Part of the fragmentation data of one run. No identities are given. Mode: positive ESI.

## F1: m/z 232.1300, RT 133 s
mz = [85.0285,99.0440,173.0809,232.1333]
height = [14,100,13,25]

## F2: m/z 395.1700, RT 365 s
mz = [86.0965,99.0443,119.0856,145.1010,157.1015,159.0806,171.1171,173.0964,189.0915,215.1071,229.1232,257.1171,271.1335,285.1490,299.1278,313.1438,317.1393,331.1552,359.1499,363.1486,377.1585,395.1697]
height = [30,41,31,31,32,31,35,35,30,31,37,38,61,37,40,41,53,44,35,38,60,100]

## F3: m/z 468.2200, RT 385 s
mz = [86.0964,99.0440,109.0652,111.0443,115.0754,155.0706,187.0967,313.1432,327.1589,355.1544,359.1501,369.1714,373.1680,387.1843,391.1795,401.1608,415.1751,419.1802,433.1415,433.1907,447.3461,451.2058]
height = [68,49,44,77,46,58,63,50,46,45,48,43,69,71,41,43,72,46,41,100,49,67]

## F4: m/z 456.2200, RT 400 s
mz = [89.0599,99.0441,107.0855,149.0964,283.1327,297.1476,301.1429,329.1385,343.1543,361.1290,361.1653,371.1502,375.1383,375.1839,389.1632,393.1483,403.1749,407.1758,421.1444,421.1917,439.1573,447.3472]
height = [48,52,61,50,44,45,51,64,83,57,77,48,48,57,74,43,61,94,45,100,45,47]

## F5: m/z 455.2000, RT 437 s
mz = [81.0700,91.0542,93.0699,95.0855,96.9874,105.0699,107.0855,109.1012,119.0856,131.0856,133.1013,143.0856,145.1012,155.0855,157.1013,159.1169,169.1009,171.1169,183.1169,195.1169,197.1326,455.2017]
height = [69,48,64,55,73,72,100,82,68,60,47,66,96,46,73,74,57,58,56,43,65,86]

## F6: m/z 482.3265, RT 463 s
mz = [79.0544,81.0702,85.0286,88.0215,91.0544,93.0701,95.0855,99.0442,105.0699,107.0856,109.0648,109.1012,119.0860,133.1013,341.1383,355.1543,415.1759,429.1889,433.1879,447.1971,447.3427,482.3282]
height = [6,7,12,6,6,8,9,9,7,7,5,5,7,9,5,5,5,6,6,12,6,100]

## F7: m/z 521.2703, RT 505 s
mz = [109.1013,135.0805,143.0857,145.1013,147.0805,157.1013,161.0962,169.1013,183.1169,197.1325,213.1638,223.1484,253.1950,255.1745,271.2056,281.1903,291.1510,299.2002,313.2164,331.2269,353.1876,367.2038]
height = [75,87,79,69,57,69,54,57,60,100,55,53,99,71,66,73,65,94,60,65,56,68]

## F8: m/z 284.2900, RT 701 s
mz = [79.0545,81.0702,88.0758,95.0854,109.1017,120.9895,200.1522,210.1361,256.1783,256.2141,266.1995]
height = [49,42,54,65,58,41,60,64,55,100,87]

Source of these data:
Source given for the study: environmental samples
Mass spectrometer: Q Exactive
Sample: extract: solid-phase extraction (PPL); setting: coral reef, Moorea; material: reef seawater dissolved organic matter (PPL extract)
Dataset: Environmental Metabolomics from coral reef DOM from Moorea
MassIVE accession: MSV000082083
